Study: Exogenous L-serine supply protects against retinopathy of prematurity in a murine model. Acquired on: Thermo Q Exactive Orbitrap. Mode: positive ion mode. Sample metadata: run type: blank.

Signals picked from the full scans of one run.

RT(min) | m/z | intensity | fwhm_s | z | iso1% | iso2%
21.25 | 202.9327 | 2.0e4 | 57 | - | - | -
21.25 | 226.9036 | 1.0e4 | 47 | - | - | -
21.25 | 146.9482 | 9.9e3 | 23 | - | - | -
21.25 | 262.8993 | 9.1e3 | 52 | - | - | -
21.25 | 380.8571 | 8.5e3 | 63 | - | - | -
21.25 | 280.9098 | 8.0e3 | 55 | - | - | -
21.25 | 382.3150 | 7.3e3 | 55 | - | - | -
21.25 | 122.0712 | 6.0e3 | 39 | - | - | -
21.27 | 300.8840 | 2.8e4 | 65 | - | - | -
21.27 | 230.0490 | 2.6e4 | 269 | - | - | -
21.27 | 242.9065 | 1.3e4 | 63 | - | - | -
21.27 | 164.9200 | 9.4e3 | 66 | - | - | -
21.27 | 264.8883 | 6.8e3 | 30 | - | - | -
21.30 | 213.1259 | 5.9e3 | 11 | - | - | -
21.32 | 322.8659 | 1.3e4 | 59 | - | - | -
21.32 | 128.9795 | 1.0e4 | 51 | - | - | -
21.32 | 161.0235 | 9.5e3 | 232 | - | - | -
21.32 | 266.0737 | 6.7e3 | 39 | - | - | -
21.32 | 414.8491 | 6.3e3 | 29 | - | - | -
21.34 | 218.9356 | 3.3e4 | 79 | - | - | -
21.34 | 203.0518 | 1.6e4 | 86 | - | - | -
21.34 | 314.8852 | 1.1e4 | 72 | - | - | -
21.34 | 174.0381 | 7.7e3 | 54 | - | - | -
21.34 | 266.8959 | 6.4e3 | 28 | - | - | -
21.34 | 304.9461 | 6.4e3 | 54 | - | - | -
21.34 | 258.9158 | 6.2e3 | 58 | - | - | -
21.34 | 250.0789 | 6.1e3 | 58 | - | - | -
21.34 | 359.0245 | 5.9e3 | 17 | - | - | -
21.36 | 136.9495 | 2.5e4 | 68 | - | - | -
21.36 | 140.9587 | 2.0e4 | 70 | - | - | -
21.36 | 356.8792 | 6.0e3 | 30 | - | - | -
21.36 | 222.9069 | 6.0e3 | 50 | - | - | -
21.39 | 328.8329 | 7.6e3 | 62 | - | - | -
21.39 | 302.8801 | 7.2e3 | 39 | - | - | -
21.39 | 378.8612 | 6.9e3 | 57 | - | - | -
21.39 | 145.1331 | 6.6e3 | 41 | - | - | -
21.39 | 402.8813 | 5.7e3 | 34 | - | - | -
21.41 | 164.9295 | 2.8e4 | 63 | - | - | -
21.41 | 164.9949 | 1.3e4 | 65 | - | - | -
21.41 | 138.0910 | 6.7e3 | 197 | - | - | -
21.43 | 324.9203 | 1.2e4 | 62 | - | - | -
21.43 | 88.4582 | 6.0e3 | 117 | - | - | -
21.46 | 446.8452 | 1.0e4 | 33 | - | - | -
21.46 | 314.9018 | 8.5e3 | 51 | - | - | -
21.46 | 293.1152 | 6.3e3 | 54 | - | - | -
21.46 | 346.8813 | 5.8e3 | 29 | - | - | -
21.46 | 142.0859 | 5.7e3 | 11 | - | - | -
21.48 | 231.0463 | 1.7e4 | 270 | - | - | -
21.48 | 111.1169 | 6.6e3 | 116 | - | - | -
21.48 | 259.1894 | 6.2e3 | 68 | - | - | -
21.50 | 230.0528 | 3.4e4 | 279 | - | - | -
21.50 | 145.0135 | 2.6e4 | 23 | - | - | -
21.50 | 186.9113 | 1.6e4 | 54 | - | - | -
21.50 | 251.0310 | 1.2e4 | 66 | - | - | -
21.50 | 216.0347 | 7.0e3 | 36 | - | - | -
21.50 | 150.0545 | 5.6e3 | 25 | - | - | -
21.53 | 308.8848 | 1.6e4 | 44 | - | - | -
21.53 | 242.9134 | 7.8e3 | 54 | - | - | -
21.55 | 268.8923 | 2.9e4 | 54 | - | - | -
21.55 | 161.1279 | 6.1e3 | 12 | - | - | -
21.57 | 83.0860 | 6.1e3 | 36 | - | - | -
21.57 | 402.8976 | 6.0e3 | 62 | - | - | -
21.59 | 240.9173 | 3.1e4 | 62 | - | - | -
21.59 | 144.9504 | 2.6e4 | 23 | - | - | -
21.59 | 74.0855 | 1.0e4 | 22 | - | - | -
21.59 | 192.1587 | 5.8e3 | 34 | - | - | -
21.62 | 191.1383 | 1.7e4 | 19 | - | - | -
21.64 | 374.8567 | 1.0e4 | 39 | - | - | -
21.64 | 360.8504 | 5.9e3 | 57 | - | - | -
21.66 | 186.9434 | 6.0e3 | 40 | - | - | -
21.66 | 75.0558 | 5.7e3 | 32 | - | - | -
21.66 | 195.0869 | 5.5e3 | 17 | - | - | -
21.69 | 296.9171 | 7.3e3 | 33 | - | - | -
21.69 | 252.9962 | 6.7e3 | 182 | - | - | -
21.69 | 150.1120 | 5.6e3 | 19 | - | - | -
21.71 | 267.1078 | 7.2e3 | 95 | - | - | -
21.73 | 293.0622 | 7.5e3 | 37 | - | - | -
21.75 | 256.8913 | 1.1e4 | 19 | - | - | -
21.75 | 163.0748 | 8.4e3 | 388 | - | - | -
21.75 | 246.0267 | 7.8e3 | 44 | - | - | -
21.75 | 267.0340 | 6.9e3 | 73 | - | - | -
21.75 | 290.9046 | 5.6e3 | 8 | - | - | -
21.78 | 180.9033 | 1.2e4 | 19 | - | - | -
21.78 | 316.8579 | 1.1e4 | 21 | - | - | -
21.78 | 280.9276 | 9.6e3 | 21 | - | - | -
21.78 | 234.9096 | 8.9e3 | 8 | - | - | -
21.78 | 258.9458 | 7.1e3 | 15 | - | - | -
21.80 | 178.9024 | 1.4e4 | 14 | - | - | -
21.80 | 150.0263 | 6.0e3 | 11 | - | - | -
21.80 | 313.2838 | 5.6e3 | 10 | - | - | -
21.82 | 218.8948 | 2.6e4 | 18 | - | - | -
21.82 | 126.0660 | 6.3e3 | 69 | - | - | -
21.82 | 225.1953 | 5.7e3 | 46 | - | - | -
21.82 | 125.0901 | 5.7e3 | 32 | - | - | -
21.85 | 200.8931 | 3.7e4 | 47 | - | - | -
21.85 | 284.8659 | 1.5e4 | 15 | - | - | -
21.85 | 234.8685 | 1.1e4 | 8 | - | - | -
21.85 | 218.9067 | 1.1e4 | 18 | - | - | -
21.85 | 216.8670 | 8.4e3 | 11 | - | - | -
21.85 | 300.8406 | 7.5e3 | 15 | - | - | -
21.85 | 324.8291 | 7.5e3 | 22 | - | - | -
21.85 | 202.8850 | 7.3e3 | 95 | - | - | -
21.87 | 282.8386 | 3.2e4 | 11 | - | - | -
21.87 | 322.8310 | 2.6e4 | 14 | - | - | -
21.87 | 388.8025 | 2.3e4 | 8 | - | - | -
21.87 | 323.0003 | 1.9e4 | 58 | - | - | -
21.87 | 268.8627 | 1.5e4 | 43 | - | - | -
21.87 | 178.8728 | 1.4e4 | 8 | - | - | -
21.87 | 324.8586 | 1.2e4 | 58 | - | - | -
21.87 | 406.8044 | 8.3e3 | 10 | - | - | -
21.87 | 284.8367 | 7.4e3 | 7 | - | - | -
21.87 | 404.7771 | 7.0e3 | 7 | - | - | -
21.87 | 340.8328 | 6.7e3 | 7 | - | - | -
21.87 | 78.3581 | 6.3e3 | 15 | - | - | -
21.89 | 428.7951 | 1.7e4 | 37 | - | - | -
21.89 | 96.9280 | 1.6e4 | 36 | - | - | -
21.89 | 494.7666 | 1.3e4 | 36 | - | - | -
21.89 | 308.8551 | 1.1e4 | 37 | - | - | -
21.89 | 600.7310 | 8.8e3 | 28 | - | - | -
21.89 | 122.0712 | 7.4e3 | 47 | - | - | -
21.89 | 251.1761 | 6.1e3 | 48 | - | - | -
21.92 | 145.9303 | 9.0e3 | 44 | - | - | -
21.92 | 78.3576 | 7.1e3 | 80 | - | - | -
21.92 | 88.4583 | 6.0e3 | 21 | - | - | -
21.92 | 221.8674 | 5.7e3 | 86 | - | - | -
21.92 | 124.1119 | 5.5e3 | 17 | - | - | -
21.94 | 145.1332 | 5.6e3 | 15 | - | - | -
21.96 | 412.8211 | 4.2e4 | 35 | - | - | -
21.96 | 584.7569 | 1.6e4 | 25 | - | - | -
21.96 | 350.8468 | 1.6e4 | 36 | - | - | -
21.96 | 374.8268 | 9.4e3 | 44 | - | - | -
21.99 | 462.8187 | 4.4e4 | 22 | - | - | -
21.99 | 502.8115 | 3.0e4 | 22 | - | - | -
21.99 | 478.7928 | 2.8e4 | 28 | - | - | -
21.99 | 334.8728 | 2.7e4 | 31 | - | - | -
21.99 | 224.9116 | 2.1e4 | 39 | - | - | -
21.99 | 80.9542 | 1.1e4 | 42 | - | - | -
21.99 | 312.8908 | 1.0e4 | 31 | - | - | -
21.99 | 456.8111 | 9.4e3 | 26 | - | - | -
21.99 | 434.8290 | 8.6e3 | 35 | - | - | -
21.99 | 266.0527 | 7.4e3 | 49 | - | - | -
21.99 | 346.8494 | 6.7e3 | 40 | - | - | -
21.99 | 235.1684 | 6.7e3 | 42 | - | - | -
22.01 | 208.9377 | 2.7e4 | 25 | - | - | -
22.01 | 296.9170 | 1.9e4 | 18 | - | - | -
22.01 | 420.8656 | 7.8e3 | 13 | - | - | -
22.01 | 414.8193 | 6.9e3 | 22 | - | - | -
22.01 | 275.9128 | 6.5e3 | 14 | - | - | -
22.01 | 546.8016 | 6.0e3 | 14 | - | - | -
22.03 | 146.9481 | 9.8e3 | 11 | - | - | -
22.03 | 74.0855 | 8.8e3 | 11 | - | - | -
22.03 | 592.8018 | 8.0e3 | 15 | - | - | -
22.03 | 144.8960 | 7.9e3 | 11 | - | - | -
22.03 | 658.7734 | 7.2e3 | 6 | - | - | -
22.03 | 630.7827 | 5.8e3 | 7 | - | - | -
22.06 | 292.8812 | 1.3e4 | 30 | - | - | -
22.06 | 608.7755 | 1.3e4 | 17 | - | - | -
22.06 | 359.2390 | 9.5e3 | 50 | - | - | -
22.06 | 674.7475 | 9.5e3 | 21 | - | - | -
22.06 | 398.8455 | 8.1e3 | 13 | - | - | -
22.06 | 354.8940 | 7.5e3 | 18 | - | - | -
22.06 | 480.8557 | 7.0e3 | 19 | - | - | -
22.06 | 670.8017 | 6.6e3 | 14 | - | - | -
22.08 | 446.8449 | 3.6e4 | 19 | - | - | -
22.08 | 318.8988 | 2.6e4 | 19 | - | - | -
22.08 | 486.8375 | 2.4e4 | 18 | - | - | -
22.08 | 418.8551 | 1.8e4 | 25 | - | - | -
22.08 | 402.8811 | 1.7e4 | 21 | - | - | -
22.08 | 314.9015 | 1.7e4 | 18 | - | - | -
22.08 | 330.8755 | 1.6e4 | 29 | - | - | -
22.08 | 424.8630 | 1.5e4 | 19 | - | - | -
22.08 | 552.8089 | 1.4e4 | 14 | - | - | -
22.08 | 436.8397 | 1.3e4 | 21 | - | - | -
22.08 | 586.8193 | 6.8e3 | 13 | - | - | -
22.08 | 780.7100 | 5.6e3 | 7 | - | - | -
22.10 | 568.7829 | 2.2e4 | 18 | - | - | -
22.10 | 128.9800 | 1.8e4 | 29 | - | - | -
22.10 | 252.8888 | 1.5e4 | 30 | - | - | -
22.10 | 440.8371 | 1.4e4 | 25 | - | - | -
22.10 | 502.8371 | 1.0e4 | 19 | - | - | -
22.10 | 144.0628 | 1.0e4 | 44 | - | - | -
22.10 | 690.7203 | 8.9e3 | 19 | - | - | -
22.10 | 624.7495 | 8.8e3 | 26 | - | - | -
22.10 | 306.0588 | 7.1e3 | 32 | - | - | -
22.10 | 111.1169 | 6.9e3 | 12 | - | - | -
22.10 | 374.8564 | 6.7e3 | 36 | - | - | -
22.13 | 138.9191 | 2.8e4 | 36 | - | - | -
22.13 | 206.0239 | 9.9e3 | 55 | - | - | -
22.13 | 144.9587 | 9.2e3 | 49 | - | - | -
22.13 | 524.8195 | 8.6e3 | 22 | - | - | -
22.13 | 534.7592 | 8.5e3 | 32 | - | - | -
22.13 | 486.8634 | 8.1e3 | 17 | - | - | -
22.13 | 150.0545 | 5.6e3 | 15 | - | - | -
22.15 | 358.8526 | 8.9e3 | 21 | - | - | -
22.15 | 226.9036 | 6.4e3 | 32 | - | - | -
22.15 | 287.2358 | 6.0e3 | 47 | - | - | -
22.17 | 128.9263 | 1.9e4 | 17 | - | - | -
22.17 | 518.7855 | 1.9e4 | 26 | - | - | -
22.17 | 144.8954 | 8.9e3 | 43 | - | - | -
22.17 | 185.1166 | 6.7e3 | 50 | - | - | -
